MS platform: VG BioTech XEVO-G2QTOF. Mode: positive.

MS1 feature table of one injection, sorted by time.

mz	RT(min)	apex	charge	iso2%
990.406	4.98	7.5e2	1	26
294.635	4.98	1.8e3	2	-
345.243	4.98	1.5e3	-	-
459.308	4.98	1.1e3	-	-
424.295	4.98	9.5e2	-	-
628.286	4.98	8.5e2	-	-
609.282	4.99	1.1e3	1	-
536.225	4.99	6.3e2	-	-
125.097	4.99	1.4e3	-	-
609.272	4.99	9.6e2	-	-
286.130	4.99	8.8e2	-	-
1082.513	4.99	8.2e2	-	-
807.411	4.99	7.4e2	-	-
309.221	4.99	7.4e2	-	-
280.638	4.99	1.3e3	-	-
122.028	4.99	1.2e3	-	-
645.368	4.99	8.4e2	-	-
1128.521	4.99	7.2e2	-	-
205.072	4.99	1.0e3	-	-
721.330	4.99	8.3e2	-	-
825.424	4.99	1.1e3	1	-
123.081	4.99	1.1e3	-	-
577.297	4.99	9.6e2	-	-
738.340	4.99	7.9e2	-	-
170.090	5.00	9.2e2	-	-
285.630	5.00	1.9e3	-	-
421.186	5.00	1.5e3	-	-
574.283	5.00	1.1e3	-	-
441.197	5.00	8.9e2	-	-
553.246	5.00	7.7e2	-	-
303.638	5.00	6.2e2	-	-
551.226	5.00	9.3e2	1	-
345.243	5.00	9.6e2	-	-
442.306	5.00	9.5e2	-	-
464.210	5.00	8.4e2	-	-
455.286	5.00	7.6e2	1	-
1406.657	5.01	1.4e3	-	-
545.184	5.01	6.7e2	1	-
442.298	5.01	7.8e2	-	-
739.341	5.01	7.5e2	-	-
187.063	5.01	6.7e2	-	-
721.337	5.01	9.8e2	-	-
645.360	5.01	6.9e2	-	-
756.333	5.01	2.2e3	-	-
735.316	5.02	1.7e3	-	-
439.281	5.02	1.7e3	-	-
721.351	5.02	8.0e2	1	-
350.149	5.02	7.8e2	-	-
736.310	5.02	6.3e2	-	-
568.243	5.02	9.7e2	-	-
221.191	5.02	9.3e2	-	-
421.268	5.02	6.4e2	-	-
1406.670	5.02	9.1e2	-	-
455.277	5.02	7.8e2	-	-
421.277	5.02	1.1e3	-	-
707.376	5.02	7.0e2	-	-
350.154	5.02	8.0e2	1	-
723.358	5.03	1.6e3	-	-
661.387	5.03	6.7e2	-	-
783.392	5.03	8.3e2	-	-
439.286	5.03	1.6e3	1	-
783.380	5.03	1.6e3	1	-
534.219	5.03	1.0e3	-	-
736.322	5.03	7.9e2	-	-
735.338	5.03	7.0e2	-	-
590.284	5.03	1.2e3	-	-
255.212	5.03	1.0e3	1	-
344.151	5.04	1.3e3	-	-
395.331	5.04	8.9e2	-	-
590.280	5.04	1.5e3	1	-
607.270	5.04	1.4e3	-	-
377.320	5.04	6.6e2	-	-
313.255	5.04	1.1e3	-	-
661.396	5.04	6.6e2	1	27
568.241	5.04	9.0e2	-	-
583.223	5.05	1.5e3	-	-
379.338	5.05	9.6e2	-	-
457.299	5.05	1.2e3	-	-
569.244	5.05	7.7e2	-	-
552.230	5.05	7.5e2	-	-
665.412	5.05	1.3e3	-	-
625.270	5.06	1.1e3	-	-
453.264	5.06	9.2e2	-	-
417.243	5.06	7.7e2	-	-
407.254	5.06	7.1e2	-	-
404.192	5.06	6.6e2	-	-
811.358	5.06	6.2e2	-	-
435.252	5.06	1.2e3	-	-
723.357	5.06	7.2e2	-	-
422.201	5.06	6.6e2	-	-
593.296	5.07	1.4e3	-	-
381.139	5.07	1.1e3	-	-
466.672	5.07	1.1e3	2	-
552.228	5.07	7.0e2	-	-
606.274	5.07	1.1e3	-	-
594.304	5.07	9.9e2	-	-
794.361	5.07	8.0e2	-	-
405.279	5.07	1.6e3	-	-
814.293	5.07	7.3e2	-	-
721.336	5.07	6.5e2	-	-
574.288	5.08	9.8e2	1	-
726.378	5.08	1.8e3	-	-
738.332	5.08	9.4e2	-	-
625.284	5.08	8.2e2	1	-
741.352	5.09	8.3e2	-	-
599.217	5.09	1.1e3	-	-
442.307	5.09	1.0e3	-	-
740.351	5.09	1.8e3	-	-
1052.561	5.09	1.1e3	2	-
738.343	5.09	9.9e2	-	-
177.055	5.10	1.1e3	-	-
666.288	5.10	6.5e2	-	-
726.374	5.10	1.8e3	-	-
203.180	5.10	1.4e3	1	-
1052.813	5.10	1.2e3	-	-
534.227	5.10	1.2e3	-	-
249.151	5.10	7.3e2	-	-
195.138	5.10	6.9e2	-	-
567.237	5.10	1.3e3	1	-
219.175	5.11	1.2e3	1	-
592.284	5.11	9.9e2	-	-
1052.812	5.11	1.2e3	-	-
177.056	5.11	8.1e2	-	-
1053.081	5.11	8.0e2	-	-
844.307	5.12	1.0e3	1	17
1053.312	5.12	6.2e2	-	-
740.339	5.12	8.2e2	1	-
592.293	5.12	1.1e3	-	-
739.358	5.13	1.3e3	-	-
1053.056	5.13	9.1e2	-	-
574.287	5.13	9.9e2	-	-
365.151	5.13	1.1e3	-	-
844.305	5.14	1.1e3	-	-
739.348	5.14	1.5e3	-	-
737.321	5.14	1.1e3	-	-
255.213	5.14	8.6e2	-	-
111.021	5.14	9.2e2	-	-
442.303	5.14	1.0e3	-	-
844.291	5.15	6.2e2	1	-
1020.304	5.15	1.6e3	2	-
424.293	5.15	9.4e2	-	-
592.298	5.15	7.0e2	-	-
365.145	5.15	1.6e3	-	-
421.275	5.15	1.1e3	1	-
1021.049	5.15	8.2e2	-	-
691.368	5.15	6.7e2	-	-
440.290	5.15	1.3e3	-	-
1020.555	5.15	1.6e3	-	-
267.176	5.15	7.5e2	-	-
425.305	5.16	1.3e3	1	-
1021.308	5.16	6.3e2	-	-
705.345	5.16	1.1e3	-	-
405.272	5.16	6.8e2	-	-
158.962	5.17	1.0e3	-	-
753.340	5.17	7.8e2	-	-
1020.546	5.17	1.2e3	-	-
576.304	5.17	7.4e2	-	-
365.137	5.18	9.0e2	1	-
231.054	5.18	6.3e2	-	-
1366.055	5.18	1.3e3	-	-
1041.536	5.18	9.6e2	-	-
149.132	5.18	7.6e2	-	-
1020.820	5.18	6.6e2	-	-
1021.070	5.18	6.3e2	-	-
535.236	5.18	1.4e3	-	-
1041.294	5.18	1.0e3	2	-
1024.808	5.18	7.4e2	-	-
254.155	5.18	6.8e2	-	-
1037.274	5.18	6.5e2	2	-
1388.063	5.19	7.6e2	-	-
592.267	5.19	7.2e2	-	-
485.244	5.19	6.7e2	-	-
576.299	5.19	7.8e2	-	-
457.296	5.19	1.4e3	-	-
1388.394	5.19	7.4e2	-	-
423.292	5.19	8.1e2	-	-
586.239	5.19	6.9e2	-	-
1037.023	5.19	6.5e2	2	-
467.235	5.20	8.2e2	-	-
541.207	5.20	7.9e2	-	-
1025.041	5.20	6.9e2	-	-
549.218	5.20	1.5e3	-	-
1041.548	5.20	1.2e3	-	-
439.281	5.20	8.3e2	-	-
884.479	5.22	6.3e2	-	-
787.308	5.23	1.1e3	-	-
1175.623	5.23	9.8e2	-	-
991.526	5.23	6.8e2	-	-
585.238	5.23	1.7e3	-	-
1175.597	5.23	1.4e3	1	-
1321.698	5.23	9.9e2	-	-
1197.552	5.23	8.5e2	-	-
1175.357	5.23	1.1e3	2	-
776.332	5.23	7.1e2	-	-
449.223	5.23	7.0e2	-	-
883.875	5.23	1.3e3	-	-
487.270	5.23	9.0e2	-	-
1322.029	5.23	7.2e2	-	-
1023.296	5.23	6.7e2	-	-
485.256	5.23	6.5e2	-	-
1213.032	5.23	1.1e3	2	-
1055.505	5.24	1.8e3	-	-
1194.583	5.24	1.2e3	-	-
1214.544	5.24	1.0e3	-	-
1175.587	5.24	6.5e2	-	-
1111.536	5.24	1.6e3	-	-
883.676	5.24	1.1e3	-	-
1212.579	5.24	9.6e2	-	-
278.131	5.24	8.1e2	-	-
1365.732	5.24	7.8e2	-	-
1175.336	5.24	7.3e2	-	-
1176.355	5.24	7.2e2	-	-
1256.654	5.24	1.8e3	1	-
1092.524	5.24	1.1e3	-	-
1256.911	5.24	9.0e2	-	-
1110.535	5.24	2.3e3	1	-
911.924	5.24	1.4e3	-	-
1256.926	5.24	1.1e3	-	-
1257.176	5.24	1.0e3	-	-
286.638	5.24	9.2e2	-	-
1056.509	5.24	8.7e2	-	-
1176.101	5.24	7.7e2	-	-
1321.367	5.24	7.2e2	-	-
302.183	5.24	1.9e3	-	-
1213.043	5.24	1.6e3	1	46
1256.410	5.24	1.5e3	-	-
1256.666	5.24	1.4e3	-	-
1197.564	5.24	9.4e2	1	-
470.260	5.25	6.7e2	-	-
912.427	5.25	1.8e3	2	-
265.159	5.25	1.4e3	-	-
277.632	5.25	1.3e3	-	-
753.314	5.25	7.7e2	-	-
1056.497	5.25	6.8e2	-	-
1196.593	5.25	1.1e3	1	24
1365.395	5.25	1.0e3	-	-
646.246	5.25	8.2e2	-	-
1105.843	5.25	6.9e2	-	-
574.272	5.25	6.4e2	-	-
1196.610	5.25	1.1e3	-	-
1115.560	5.25	1.1e3	-	-
1256.160	5.25	8.9e2	-	-
543.230	5.25	8.7e2	1	-
874.357	5.25	8.2e2	-	-
911.931	5.25	1.5e3	-	-
1213.520	5.25	8.6e2	-	-
1124.545	5.25	7.5e2	-	-
1124.575	5.26	7.3e2	-	-
1111.508	5.26	7.2e2	-	-
1092.530	5.26	1.4e3	-	-
646.234	5.26	9.1e2	-	-
1055.479	5.26	7.1e2	-	-
874.348	5.26	6.5e2	-	-
1205.040	5.26	1.2e3	-	-
1196.554	5.26	1.0e3	-	-
1092.515	5.26	1.5e3	-	-
1204.041	5.26	1.3e3	2	-
1194.563	5.26	6.9e2	1	-
543.221	5.26	1.2e3	-	-
1170.587	5.26	6.8e2	1	-
1072.596	5.27	1.4e3	-	-
1205.547	5.27	9.8e2	-	-
1094.537	5.27	8.8e2	-	-
1212.036	5.27	1.2e3	2	-
1192.512	5.27	1.0e3	1	-
1072.583	5.27	1.7e3	1	-
1092.503	5.27	1.3e3	1	-
1072.331	5.27	1.9e3	-	-
1023.525	5.27	8.8e2	-	-
776.341	5.27	1.4e3	1	18
585.231	5.27	9.5e2	-	-
1072.833	5.27	1.1e3	-	-
425.209	5.27	8.5e2	-	-
1128.553	5.28	9.2e2	-	-
908.900	5.28	7.1e2	-	-
908.422	5.28	6.7e2	-	-
487.259	5.28	1.7e3	1	-
1072.083	5.28	1.5e3	-	-
1104.115	5.28	9.2e2	-	-
550.326	5.28	6.8e2	-	-
177.055	5.28	9.7e2	-	-
1128.537	5.28	7.3e2	1	-
483.224	5.28	1.6e3	-	-
370.663	5.29	7.9e2	-	-
531.209	5.29	6.3e2	-	-
1072.595	5.29	1.3e3	-	-
1105.502	5.29	8.1e2	1	40
235.170	5.29	8.1e2	-	-
135.117	5.29	6.9e2	-	-
568.229	5.29	1.4e3	-	-
1072.074	5.29	1.1e3	-	-
937.507	5.29	1.0e3	-	-
452.253	5.29	9.5e2	-	-
797.357	5.29	6.3e2	-	-
548.214	5.29	6.2e2	-	-
1185.462	5.29	1.3e3	-	-
433.239	5.29	9.9e2	1	-
381.137	5.29	9.8e2	-	-
449.224	5.29	9.3e2	-	-
1254.889	5.29	6.4e2	-	-
1165.431	5.29	6.4e2	-	-
549.213	5.30	1.1e3	-	-
937.494	5.30	7.4e2	-	-
1186.480	5.30	8.5e2	-	-
1053.475	5.30	7.1e2	-	-
201.164	5.30	1.3e3	-	-
1072.094	5.30	7.0e2	-	-
415.227	5.30	7.5e2	-	-
1104.611	5.30	7.4e2	-	-
468.238	5.30	7.4e2	-	-
445.322	5.30	7.1e2	-	-
1185.445	5.30	1.2e3	-	-
1122.495	5.30	8.7e2	-	-
776.333	5.30	6.4e2	-	-
1069.474	5.31	2.1e3	1	27
1067.463	5.31	1.2e3	1	-
445.316	5.31	1.0e3	-	-
151.076	5.31	8.2e2	-	-
1165.426	5.31	1.1e3	-	-
1086.478	5.31	8.3e2	1	-
1121.494	5.31	1.8e3	-	-
1105.461	5.31	8.7e2	-	-
1086.493	5.31	7.9e2	-	-
1183.443	5.31	7.2e2	-	-
1051.469	5.31	6.8e2	-	-
487.257	5.31	1.2e3	-	-
586.229	5.31	1.0e3	-	-
379.123	5.31	7.3e2	-	-
1203.457	5.31	2.0e3	1	15
449.232	5.31	1.6e3	-	-
299.165	5.31	1.4e3	1	-
1105.508	5.31	1.1e3	1	-
468.245	5.31	9.1e2	-	-
1072.830	5.31	6.4e2	-	-
397.132	5.32	2.1e3	1	-
1071.494	5.32	8.6e2	-	-
1067.430	5.32	7.4e2	-	-
549.206	5.32	8.2e2	-	-
1167.432	5.32	7.3e2	-	-
433.232	5.32	6.8e2	-	-
443.320	5.32	6.3e2	-	-
548.205	5.32	1.1e3	-	-
1069.491	5.32	9.7e2	-	-
971.504	5.32	7.4e2	-	-
1324.170	5.32	7.4e2	1	-
439.278	5.32	6.8e2	-	-
487.262	5.32	1.2e3	-	-
1067.448	5.32	1.0e3	-	-
1204.476	5.32	7.7e2	1	-
1087.496	5.32	6.5e2	1	-
344.156	5.32	6.3e2	-	-
1121.525	5.33	6.8e2	-	-
591.300	5.33	6.7e2	-	-
450.237	5.33	6.6e2	-	-
431.223	5.33	7.1e2	-	-
1324.499	5.33	7.0e2	-	-
281.157	5.33	6.3e2	-	-
397.131	5.33	1.4e3	-	-
1121.487	5.33	8.4e2	-	-
1089.520	5.33	8.2e2	-	-
449.232	5.33	1.6e3	-	-
285.185	5.33	7.1e2	-	-
422.275	5.33	6.3e2	-	-
267.177	5.33	6.3e2	-	-
1005.517	5.34	1.9e3	1	-
139.076	5.34	1.1e3	-	-
185.082	5.34	1.1e3	-	-
440.290	5.34	7.1e2	-	-
1203.486	5.34	6.8e2	-	-
453.262	5.34	1.1e3	1	-
1187.452	5.34	6.3e2	-	-
471.274	5.34	2.2e3	-	-
1187.473	5.34	1.1e3	-	-
1323.834	5.34	6.2e2	-	-
548.323	5.34	8.2e2	-	-
705.348	5.34	8.0e2	-	-
687.340	5.34	7.0e2	-	-
569.243	5.35	7.9e2	-	-
1103.469	5.35	2.0e3	-	-
457.292	5.35	1.1e3	-	-
1072.338	5.35	7.7e2	-	-
421.275	5.35	1.5e3	1	-
441.287	5.35	8.0e2	-	-
487.261	5.35	1.7e3	1	-
422.194	5.35	8.2e2	-	-
652.249	5.35	7.6e2	-	-
187.097	5.35	7.1e2	-	-
1104.574	5.35	6.7e2	-	-
725.375	5.36	9.4e2	-	-
265.157	5.36	8.0e2	-	-
548.318	5.36	7.3e2	1	49
1104.847	5.36	7.2e2	-	-
469.259	5.36	1.3e3	-	-
314.139	5.36	1.1e3	-	-
301.187	5.36	9.1e2	-	-
652.238	5.36	1.1e3	-	-
342.657	5.36	8.0e2	-	-
433.226	5.36	6.2e2	-	-
794.362	5.36	1.1e3	-	-
585.212	5.36	9.2e2	-	-
